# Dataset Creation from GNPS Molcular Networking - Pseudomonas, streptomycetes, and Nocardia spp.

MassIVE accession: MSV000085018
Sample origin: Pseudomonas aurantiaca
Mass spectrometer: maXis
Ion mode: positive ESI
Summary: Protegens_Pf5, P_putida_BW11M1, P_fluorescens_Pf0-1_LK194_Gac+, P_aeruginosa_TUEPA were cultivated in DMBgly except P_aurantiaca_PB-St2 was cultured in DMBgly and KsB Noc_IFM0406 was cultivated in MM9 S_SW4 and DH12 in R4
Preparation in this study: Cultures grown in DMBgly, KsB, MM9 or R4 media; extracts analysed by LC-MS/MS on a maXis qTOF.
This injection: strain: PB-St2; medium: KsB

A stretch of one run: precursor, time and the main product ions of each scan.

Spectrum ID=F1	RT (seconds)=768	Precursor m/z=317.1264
315.1781 (1.00)
223.0507 (0.61)
241.0612 (0.34)
74.0599 (0.24)
265.0613 (0.18)
224.0540 (0.13)
242.0642 (0.07)
266.0642 (0.05)
223.0869 (0.04)
315.1175 (0.04)
END

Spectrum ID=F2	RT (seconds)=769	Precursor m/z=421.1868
280.1085 (1.00)
262.0980 (0.95)
421.1876 (0.67)
351.1020 (0.44)
360.1815 (0.17)
249.0660 (0.17)
332.1862 (0.17)
263.1016 (0.17)
281.1108 (0.16)
292.1095 (0.16)
END

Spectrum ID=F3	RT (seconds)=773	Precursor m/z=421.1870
262.0984 (1.00)
280.1086 (0.86)
421.1886 (0.67)
332.1867 (0.39)
360.1825 (0.31)
331.2025 (0.30)
359.1973 (0.29)
387.1922 (0.29)
281.1108 (0.20)
292.1092 (0.16)
END

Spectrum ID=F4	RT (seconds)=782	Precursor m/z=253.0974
239.0457 (1.00)
211.0508 (0.22)
253.0977 (0.17)
237.0665 (0.17)
195.0553 (0.06)
209.0716 (0.05)
183.0551 (0.03)
238.0721 (0.03)
180.0684 (0.02)
235.0865 (0.02)
END

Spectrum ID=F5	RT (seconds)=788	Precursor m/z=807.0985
257.0563 (1.00)
239.0457 (0.59)
463.0723 (0.30)
533.0414 (0.25)
507.0625 (0.17)
258.0599 (0.14)
489.0520 (0.12)
481.0833 (0.10)
240.0491 (0.09)
534.0460 (0.08)
END

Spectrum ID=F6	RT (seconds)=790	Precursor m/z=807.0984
257.0561 (1.00)
239.0456 (0.50)
463.0722 (0.34)
533.0411 (0.25)
507.0618 (0.16)
258.0591 (0.15)
489.0519 (0.12)
464.0753 (0.11)
481.0828 (0.10)
240.0486 (0.08)
END

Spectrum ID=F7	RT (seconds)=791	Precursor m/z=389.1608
389.1616 (1.00)
264.1133 (1.00)
265.1171 (0.15)
269.0923 (0.10)
387.2354 (0.07)
239.0469 (0.07)
276.1136 (0.06)
70.0648 (0.05)
292.1091 (0.05)
267.0759 (0.04)
END

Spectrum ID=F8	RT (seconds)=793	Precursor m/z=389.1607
264.1137 (1.00)
389.1617 (0.98)
265.1167 (0.19)
387.2349 (0.10)
276.1146 (0.09)
269.0930 (0.05)
292.1094 (0.05)
257.0557 (0.05)
267.0774 (0.04)
275.0825 (0.04)
END

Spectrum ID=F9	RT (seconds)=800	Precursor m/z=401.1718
401.1727 (1.00)
301.1200 (0.27)
271.1094 (0.14)
383.1617 (0.06)
239.0452 (0.05)
283.1095 (0.04)
327.1000 (0.04)
302.1226 (0.03)
257.0561 (0.03)
267.1327 (0.02)
END

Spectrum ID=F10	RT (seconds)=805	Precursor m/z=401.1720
401.1722 (1.00)
301.1201 (0.26)
271.1096 (0.18)
383.1618 (0.08)
327.1004 (0.05)
213.0537 (0.04)
239.0452 (0.04)
283.1081 (0.04)
211.1445 (0.03)
302.1232 (0.03)
END

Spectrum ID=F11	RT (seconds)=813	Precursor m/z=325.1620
278.1759 (1.00)
260.1651 (0.52)
277.1917 (0.47)
234.1857 (0.20)
279.1794 (0.20)
305.1864 (0.17)
261.1965 (0.14)
185.0427 (0.12)
261.1680 (0.11)
306.1889 (0.04)
END

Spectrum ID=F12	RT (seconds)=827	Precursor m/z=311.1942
223.0507 (1.00)
241.0606 (0.27)
285.0027 (0.24)
219.1473 (0.24)
196.0752 (0.22)
311.1956 (0.20)
279.0767 (0.18)
309.2157 (0.17)
249.1028 (0.16)
291.1129 (0.15)
END
